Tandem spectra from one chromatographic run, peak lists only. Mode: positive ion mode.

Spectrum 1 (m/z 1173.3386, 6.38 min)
780.555; 100 | 1173.333; 95 | 758.572; 52 | 784.592; 50 | 808.578; 49 | 804.538; 36 | 781.548; 31 | 806.552; 25 | 807.569; 21 | 830.557; 18 | 806.588; 18 | 782.587; 12 | 785.592; 12 | 782.542; 11 | 782.561; 9 | 184.073; 8 | 721.485; 8 | 809.591; 6 | 804.575; 6 | 749.508; 6 | 781.514; 6 | 759.595; 6

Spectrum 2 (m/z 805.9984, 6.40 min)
785.590; 100 | 184.073; 84 | 784.588; 83 | 747.494; 43 | 623.501; 31 | 786.594; 26 | 601.522; 8 | 747.575; 8 | 185.077; 5 | 804.004; 5 | 146.981; 3 | 780.542; 3 | 622.484; 2 | 746.488; 2 | 781.557; 2

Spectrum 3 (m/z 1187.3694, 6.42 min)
806.568; 100 | 784.587; 74 | 1187.359; 43 | 807.568; 12 | 785.594; 9 | 747.492; 7 | 808.576; 6 | 184.073; 6 | 782.572; 5 | 781.552; 3 | 780.554; 3 | 758.574; 3 | 623.506; 3 | 831.562; 2

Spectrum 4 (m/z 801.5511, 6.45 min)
784.580; 100 | 219.173; 59 | 796.588; 33 | 184.074; 32 | 794.575; 9 | 795.569; 6 | 747.471; 5 | 759.536; 4 | 437.307; 3 | 623.497; 3 | 786.590; 3 | 635.493; 3 | 766.543; 3 | 340.300; 3 | 797.615; 2 | 795.537; 2 | 759.468; 2 | 743.613; 2 | 185.078; 2 | 369.354; 2 | 781.553; 2

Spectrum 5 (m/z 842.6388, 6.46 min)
784.584; 100 | 842.632; 33 | 184.073; 10 | 783.493; 2

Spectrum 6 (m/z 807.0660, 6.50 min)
184.073; 100 | 747.490; 77 | 623.500; 69 | 785.592; 47 | 748.498; 41 | 784.583; 34 | 624.504; 31 | 786.591; 27 | 807.065; 24 | 601.519; 13 | 602.520; 8 | 146.981; 8 | 185.076; 7

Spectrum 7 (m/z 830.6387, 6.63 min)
772.586; 100 | 184.073; 10 | 771.494; 4 | 647.507; 3

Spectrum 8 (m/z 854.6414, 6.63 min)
796.579; 100 | 184.073; 9

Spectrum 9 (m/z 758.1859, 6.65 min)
184.073; 100 | 756.139; 3 | 125.000; 2 | 756.554; 2

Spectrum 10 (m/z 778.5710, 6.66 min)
579.534; 100 | 637.520; 81 | 760.598; 32 | 184.074; 27 | 761.590; 21 | 598.563; 11 | 762.588; 8 | 609.528; 6 | 264.270; 6 | 773.578; 5 | 387.283; 4 | 392.273; 4 | 743.625; 4 | 762.564; 3 | 772.571; 3 | 760.558; 3 | 774.613; 3 | 773.621; 3 | 478.330; 3 | 221.047; 2 | 599.492; 2 | 473.331; 2

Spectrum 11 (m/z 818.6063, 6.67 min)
760.585; 100 | 818.613; 69 | 184.073; 18

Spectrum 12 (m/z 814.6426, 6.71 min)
758.569; 100 | 184.073; 41 | 760.587; 7 | 185.075; 5 | 186.078; 4

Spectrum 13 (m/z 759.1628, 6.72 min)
184.073; 100 | 185.076; 14 | 125.000; 2 | 740.607; 2

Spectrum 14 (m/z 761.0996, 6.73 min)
184.072; 100 | 185.075; 15 | 125.000; 9 | 758.158; 4 | 759.166; 4 | 86.097; 4 | 496.340; 3

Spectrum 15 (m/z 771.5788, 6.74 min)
184.072; 100 | 760.587; 68 | 185.075; 13 | 723.495; 9 | 599.498; 8 | 769.150; 3

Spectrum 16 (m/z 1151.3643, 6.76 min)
782.560; 100 | 760.584; 79 | 1151.357; 23 | 783.581; 20 | 783.553; 15 | 794.631; 7 | 184.078; 6 | 761.553; 5 | 577.504; 4 | 782.616; 3

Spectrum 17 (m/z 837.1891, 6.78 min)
184.073; 100 | 185.076; 30 | 186.078; 14 | 125.000; 4 | 833.939; 3 | 834.943; 2

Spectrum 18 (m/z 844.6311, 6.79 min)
786.602; 100 | 835.600; 15 | 836.607; 15 | 184.073; 12 | 834.604; 6 | 837.616; 5 | 832.585; 5

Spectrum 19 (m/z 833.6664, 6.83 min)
774.512; 100 | 650.520; 77 | 649.516; 11 | 773.509; 8 | 628.535; 6 | 184.073; 6 | 810.604; 5 | 830.928; 3

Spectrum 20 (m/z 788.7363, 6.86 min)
184.073; 100 | 185.076; 58 | 186.078; 34 | 786.095; 18 | 125.000; 7 | 526.375; 3 | 525.376; 3 | 86.097; 3

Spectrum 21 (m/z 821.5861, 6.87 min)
810.604; 100 | 184.074; 27 | 649.516; 12 | 773.497; 8 | 773.533; 7 | 812.600; 5 | 812.626; 4 | 811.632; 4 | 811.599; 3 | 808.591; 3 | 652.538; 3 | 185.076; 2 | 813.605; 2

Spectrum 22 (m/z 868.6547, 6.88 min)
810.602; 100 | 868.659; 25 | 184.072; 11

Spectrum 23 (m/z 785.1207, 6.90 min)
184.073; 100 | 760.602; 9 | 783.572; 8 | 185.074; 6 | 782.565; 4 | 125.003; 3 | 723.501; 3

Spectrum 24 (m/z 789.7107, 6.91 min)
184.073; 100 | 185.076; 57 | 186.077; 43 | 787.087; 11 | 187.080; 7 | 125.000; 4

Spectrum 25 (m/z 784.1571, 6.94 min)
184.073; 100 | 185.076; 5 | 759.563; 5 | 781.537; 4 | 125.001; 3 | 758.565; 3 | 780.586; 2 | 782.560; 2 | 780.558; 2

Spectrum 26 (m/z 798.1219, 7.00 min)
787.601; 100 | 786.598; 89 | 184.073; 83 | 608.573; 16 | 749.510; 14 | 609.574; 10 | 625.514; 10 | 750.522; 10 | 626.521; 8 | 185.076; 6 | 788.608; 5 | 739.523; 3 | 738.523; 3 | 604.551; 3 | 125.000; 2 | 146.982; 2 | 768.558; 2

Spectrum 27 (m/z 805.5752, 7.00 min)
747.609; 100 | 805.568; 83 | 184.073; 15 | 622.502; 4 | 786.599; 4 | 506.354; 4 | 746.596; 3 | 797.585; 3 | 502.333; 3 | 796.590; 3 | 622.557; 2 | 746.503; 2 | 185.078; 2 | 787.597; 2 | 746.620; 2

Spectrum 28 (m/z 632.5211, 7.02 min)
632.525; 100 | 337.274; 64 | 615.504; 52 | 597.488; 30 | 335.263; 21 | 261.224; 11 | 339.288; 9 | 243.206; 5 | 263.230; 2 | 572.139; 2 | 523.442; 2 | 615.560; 2 | 531.422; 2 | 523.461; 2 | 163.151; 2 | 333.235; 1 | 177.167; 1 | 173.129; 1

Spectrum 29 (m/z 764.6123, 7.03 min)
579.533; 100 | 623.538; 13 | 184.072; 8

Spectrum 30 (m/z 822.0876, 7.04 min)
813.617; 100 | 812.612; 67 | 814.620; 53 | 184.072; 21 | 808.584; 8 | 809.588; 7 | 822.094; 6 | 185.075; 3

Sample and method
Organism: Mus musculus
Strain: C57BL/6
Treatment: high-fat diet plus streptozotocin
Material: plasma
Time: 24 weeks of age
Data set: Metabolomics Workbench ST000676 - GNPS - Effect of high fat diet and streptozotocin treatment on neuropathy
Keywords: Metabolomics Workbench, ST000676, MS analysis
